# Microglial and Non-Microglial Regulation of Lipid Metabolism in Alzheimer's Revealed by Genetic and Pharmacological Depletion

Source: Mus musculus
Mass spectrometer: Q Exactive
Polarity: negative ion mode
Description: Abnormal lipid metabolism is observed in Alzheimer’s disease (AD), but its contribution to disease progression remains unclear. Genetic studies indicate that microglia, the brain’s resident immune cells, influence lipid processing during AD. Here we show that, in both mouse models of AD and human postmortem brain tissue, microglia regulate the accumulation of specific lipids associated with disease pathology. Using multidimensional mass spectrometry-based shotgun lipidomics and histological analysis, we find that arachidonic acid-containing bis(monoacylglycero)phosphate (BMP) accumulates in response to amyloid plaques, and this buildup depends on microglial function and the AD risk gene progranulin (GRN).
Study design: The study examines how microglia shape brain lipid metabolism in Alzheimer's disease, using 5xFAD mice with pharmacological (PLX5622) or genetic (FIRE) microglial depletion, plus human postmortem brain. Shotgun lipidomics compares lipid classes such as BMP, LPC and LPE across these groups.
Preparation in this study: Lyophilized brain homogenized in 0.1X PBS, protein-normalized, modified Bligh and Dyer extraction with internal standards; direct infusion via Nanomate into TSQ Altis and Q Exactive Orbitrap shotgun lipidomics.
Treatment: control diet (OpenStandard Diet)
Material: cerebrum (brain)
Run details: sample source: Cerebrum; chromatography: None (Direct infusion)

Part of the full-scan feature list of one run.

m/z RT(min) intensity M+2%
702.513 2.67 3.6e4 -
727.507 2.67 3.1e4 -
661.427 2.67 2.8e4 -
976.781 2.69 4.0e4 -
956.941 2.69 3.4e4 -
809.515 2.69 2.9e4 -
761.898 2.69 2.6e4 -
793.938 2.69 2.6e4 -
904.615 2.70 9.3e4 -
820.510 2.70 8.4e4 -
762.505 2.70 6.1e4 -
833.515 2.70 5.8e4 -
802.558 2.70 4.7e4 -
739.379 2.70 4.4e4 -
551.188 2.70 4.3e4 -
609.287 2.70 4.2e4 -
943.425 2.70 4.1e4 -
790.534 2.70 1.4e5 -
974.784 2.70 1.2e5 -
890.635 2.70 1.0e5 -
720.516 2.70 6.6e4 -
974.828 2.70 6.4e4 -
942.805 2.70 6.2e4 -
780.515 2.70 6.2e4 -
891.928 2.70 5.6e4 -
822.576 2.70 5.3e4 -
625.952 2.70 4.9e4 -
769.532 2.70 4.7e4 -
761.514 2.70 4.7e4 -
758.531 2.70 4.6e4 -
859.521 2.70 4.6e4 -
571.347 2.70 4.4e4 -
736.484 2.70 4.4e4 -
651.946 2.70 4.3e4 -
992.416 2.70 4.3e4 -
867.928 2.70 4.2e4 -
862.934 2.70 4.2e4 -
940.826 2.70 4.2e4 -
862.651 2.70 4.1e4 -
911.939 2.70 4.1e4 -
907.635 2.70 3.9e4 -
814.558 2.70 3.7e4 -
872.838 2.70 3.4e4 -
765.565 2.70 3.3e4 -
588.971 2.70 3.2e4 -
797.546 2.70 2.9e4 -
866.501 2.70 2.9e4 -
600.510 2.70 2.9e4 -
733.933 2.71 3.2e4 -
826.513 2.71 2.8e4 -
582.952 2.72 3.5e4 -
576.457 2.72 3.3e4 -
812.578 2.72 3.2e4 -
722.511 2.72 3.0e4 -
833.550 2.73 7.2e4 -
619.413 2.73 6.9e4 -
674.482 2.73 4.8e4 -
810.436 2.73 4.5e4 -
736.438 2.73 3.9e4 -
783.929 2.73 3.2e4 -
668.443 2.73 3.1e4 -
739.000 2.73 3.0e4 -
887.608 2.73 2.4e4 -
722.451 2.74 5.9e4 -
593.234 2.74 3.9e4 -
598.957 2.74 3.0e4 -
841.930 2.75 5.8e4 -
658.937 2.75 3.0e4 -
750.962 2.76 3.1e4 -
902.952 2.76 3.0e4 -
828.896 2.76 2.7e4 -
796.985 2.76 2.4e4 -
557.964 2.76 2.4e4 -
742.536 2.76 2.2e4 -
642.447 2.77 2.9e4 -
886.920 2.77 2.7e4 -
845.948 2.77 2.2e4 -
844.640 2.78 4.6e4 -
860.635 2.78 3.6e4 -
616.946 2.78 3.1e4 -
770.525 2.78 3.0e4 -
595.913 2.78 2.9e4 -
686.968 2.78 2.4e4 -
802.512 2.78 2.2e4 -
610.279 2.79 3.9e4 -
581.273 2.79 3.4e4 -
811.895 2.79 2.8e4 -
883.924 2.83 2.8e4 -
761.898 2.83 2.6e4 -
812.533 2.83 2.2e4 -
565.961 2.83 2.2e4 -
658.937 2.85 2.8e4 -
734.969 2.86 2.6e4 -
970.918 2.86 2.6e4 -
956.941 2.86 2.4e4 -
816.955 2.86 2.4e4 -
950.928 2.86 2.3e4 -
550.947 2.87 2.8e4 -
958.937 2.92 2.5e4 -
757.936 2.92 2.2e4 -
624.970 2.93 2.8e4 -
678.906 2.93 2.5e4 -
638.967 2.94 2.9e4 -
728.902 2.94 2.4e4 -
822.963 2.94 2.4e4 -
606.944 2.94 2.4e4 -
590.969 2.94 2.2e4 -
766.957 2.95 2.9e4 -
565.961 2.95 2.8e4 -
684.972 2.95 2.5e4 -
862.652 2.95 2.4e4 -
578.912 2.95 2.3e4 -
769.499 2.96 2.2e4 -
761.898 2.97 2.3e4 -
910.550 2.98 3.2e4 -
595.913 2.98 2.8e4 -
734.937 2.98 2.8e4 -
892.531 2.98 2.7e4 -
661.428 2.98 2.6e4 -
807.932 2.98 2.6e4 -
996.973 2.98 2.5e4 -
593.951 2.98 2.2e4 -
809.550 2.98 2.2e4 -
592.962 2.99 2.8e4 -
782.970 2.99 2.6e4 -
692.445 3.00 2.4e4 -
892.423 3.00 2.3e4 -
844.560 3.02 2.4e4 -
592.404 3.02 2.3e4 -
778.899 3.04 2.6e4 -
761.513 3.04 2.3e4 -
684.972 3.04 2.5e4 -
956.941 3.04 2.3e4 -
733.485 3.05 2.7e4 -
764.521 3.05 2.5e4 -
724.430 3.05 2.4e4 -
841.930 3.06 4.2e4 -
550.947 3.06 3.1e4 -
740.424 3.06 2.3e4 -
742.536 3.06 2.3e4 -
862.934 3.06 2.3e4 -
658.937 3.10 3.5e4 -
761.492 3.10 2.4e4 -
772.966 3.10 2.2e4 -
883.923 3.10 2.2e4 -
737.492 3.11 2.5e4 -
810.436 3.12 3.2e4 -
674.967 3.14 2.5e4 -
772.526 3.14 2.3e4 -
633.949 3.17 3.0e4 -
718.463 3.17 2.7e4 -
674.482 3.17 2.3e4 -
565.961 3.23 2.4e4 -
814.558 3.24 2.5e4 -
558.961 3.24 2.4e4 -
749.493 3.24 2.5e4 -
737.493 3.24 2.2e4 -
658.937 3.25 2.5e4 -
598.977 3.25 2.4e4 -
593.951 3.25 2.3e4 -
738.499 3.26 2.8e4 -
748.522 3.27 2.9e4 -
860.635 3.28 2.3e4 -
879.603 3.30 2.5e4 -
750.498 3.30 2.5e4 -
970.918 3.33 2.3e4 -
736.984 3.33 2.3e4 -
596.998 3.34 2.5e4 -
711.364 3.34 2.2e4 -
666.945 3.34 2.2e4 -
800.960 3.35 2.2e4 -
892.424 3.36 2.3e4 -
678.906 3.37 3.4e4 -
748.985 3.38 2.4e4 -
628.909 3.38 2.6e4 -
976.781 3.38 2.5e4 -
727.373 3.39 2.3e4 -
772.525 3.39 2.3e4 -
708.946 3.40 3.4e4 -
602.316 3.40 2.2e4 -
841.930 3.41 3.9e4 -
724.430 3.41 3.2e4 -
879.603 3.41 2.5e4 -
739.001 3.41 2.5e4 -
817.577 3.41 2.5e4 -
761.513 3.41 2.4e4 -
679.358 3.41 2.3e4 -
911.888 3.41 2.2e4 -
751.000 3.41 2.2e4 -
993.923 3.45 2.3e4 -
651.946 3.46 2.6e4 -
737.492 3.46 2.5e4 -
883.924 3.46 2.4e4 -
886.920 3.47 2.2e4 -
808.946 3.48 2.3e4 -
958.937 3.48 2.2e4 -
790.550 3.49 2.9e4 -
738.499 3.49 2.8e4 -
850.521 3.49 2.2e4 -
841.930 3.50 4.7e4 -
686.968 3.51 2.5e4 -
659.449 3.51 2.4e4 -
565.961 3.52 3.0e4 -
758.531 3.52 2.5e4 -
708.945 3.53 3.1e4 -
736.984 3.54 2.7e4 -
726.960 3.56 2.7e4 -
632.949 3.56 2.5e4 -
670.975 3.57 2.6e4 -
565.951 3.57 2.4e4 -
911.888 3.57 2.3e4 -
862.651 3.57 2.2e4 -
723.261 3.58 2.6e4 -
918.924 3.58 2.4e4 -
971.943 3.58 2.3e4 -
970.918 3.60 3.0e4 -
601.445 3.60 2.5e4 -
944.918 3.60 2.4e4 -
892.423 3.61 2.6e4 -
724.430 3.61 2.5e4 -
651.946 3.61 2.5e4 -
841.930 3.62 4.9e4 -
748.985 3.62 2.6e4 -
680.979 3.62 2.4e4 -
616.984 3.63 2.5e4 -
733.933 3.64 4.0e4 -
937.939 3.64 2.7e4 -
850.925 3.65 2.9e4 -
706.974 3.65 2.5e4 -
651.442 3.66 3.0e4 -
670.976 3.66 2.7e4 -
720.972 3.66 2.6e4 -
786.563 3.66 2.4e4 -
645.910 3.67 2.8e4 -
578.912 3.67 2.4e4 -
666.945 3.67 2.4e4 -
564.953 3.67 2.4e4 -
564.992 3.68 2.7e4 -
690.962 3.68 2.6e4 -
551.458 3.69 2.2e4 -
828.896 3.70 2.6e4 -
893.930 3.70 2.3e4 -
916.948 3.70 2.2e4 -
683.935 3.71 3.7e4 -
664.986 3.71 2.5e4 -
666.982 3.71 2.4e4 -
940.827 3.71 2.4e4 -
552.955 3.71 2.3e4 -
808.945 3.72 2.7e4 -
566.970 3.72 2.3e4 -
565.951 3.72 2.2e4 -
772.966 3.73 2.8e4 -
780.516 3.73 2.8e4 -
782.970 3.73 2.4e4 -
710.372 3.73 2.2e4 -
822.576 3.73 2.2e4 -
870.925 3.74 5.2e4 -
798.964 3.74 3.4e4 -
631.962 3.74 3.0e4 -
745.903 3.74 2.4e4 -
983.916 3.75 2.3e4 -
604.985 3.76 2.5e4 -
956.941 3.77 2.4e4 -
566.959 3.79 5.7e4 -
708.945 3.79 3.9e4 -
616.984 3.79 2.6e4 -
619.915 3.79 3.4e4 -
633.939 3.79 2.3e4 -
790.550 3.80 3.1e4 -
651.442 3.80 3.1e4 -
917.925 3.80 2.7e4 -
750.499 3.80 2.6e4 -
842.429 3.80 2.5e4 -
716.979 3.80 2.5e4 -
568.450 3.81 8.9e4 -
554.968 3.81 5.3e4 -
578.912 3.81 3.5e4 -
743.940 3.81 3.2e4 -
567.948 3.82 3.5e5 -
759.938 3.82 2.0e5 -
975.919 3.82 1.5e5 -
691.943 3.82 1.5e5 -
708.935 3.82 1.1e5 -
859.930 3.82 1.1e5 -
622.956 3.82 9.2e4 -
876.428 3.82 9.0e4 -
722.949 3.82 8.4e4 -
924.930 3.82 7.6e4 -
809.429 3.82 7.4e4 -
957.922 3.82 6.4e4 -
576.446 3.82 5.3e4 -
857.929 3.82 5.1e4 -
893.427 3.82 5.1e4 -
576.457 3.82 5.0e4 -
750.933 3.82 5.0e4 -
828.896 3.82 4.6e4 -
692.445 3.82 4.6e4 -
601.445 3.82 4.4e4 -
550.947 3.82 4.0e4 -
772.526 3.82 3.7e4 -
734.938 3.82 3.5e4 -
695.475 3.82 3.5e4 -
756.379 3.82 3.4e4 -
681.958 3.82 3.4e4 -
695.906 3.82 3.4e4 -
896.980 3.82 3.4e4 -
907.635 3.82 3.3e4 -
993.421 3.82 3.1e4 -
739.379 3.82 3.1e4 -
659.547 3.82 3.1e4 -
994.881 3.82 3.0e4 -
770.969 3.82 2.9e4 -
825.433 3.82 2.9e4 -
764.521 3.82 2.7e4 -
833.514 3.82 2.6e4 -
836.960 3.82 2.3e4 -
706.974 3.82 2.3e4 -
659.449 3.83 3.6e4 -
726.961 3.83 2.9e4 -
683.935 3.84 3.7e4 -
996.973 3.84 2.6e4 -
622.975 3.84 2.5e4 -
866.951 3.84 2.5e4 -
874.933 3.85 6.6e4 -
862.606 3.85 3.6e4 -
748.985 3.85 3.5e4 -
763.508 3.85 3.1e4 -
679.358 3.85 2.5e4 -
623.295 3.85 2.3e4 -
791.937 3.86 8.6e4 -
751.000 3.86 3.0e4 -
711.901 3.86 3.0e4 -
894.888 3.86 2.9e4 -
748.523 3.86 2.7e4 -
840.529 3.86 2.5e4 -
893.930 3.86 2.4e4 -
677.447 3.86 2.7e4 -
786.563 3.87 2.8e4 -
872.960 3.87 2.3e4 -
554.988 3.87 2.3e4 -
920.921 3.90 7.1e4 -
596.957 3.90 3.5e4 -
572.978 3.90 2.6e4 -
636.953 3.91 6.4e4 -
950.929 3.91 2.5e4 -
631.962 3.91 2.2e4 -
565.951 3.92 3.3e4 -
825.434 3.92 2.2e4 -
682.976 3.93 4.1e4 -
640.966 3.93 2.9e4 -
581.432 3.93 2.6e4 -
807.932 3.94 4.1e4 -
891.641 3.94 3.6e4 -
772.966 3.94 2.9e4 -
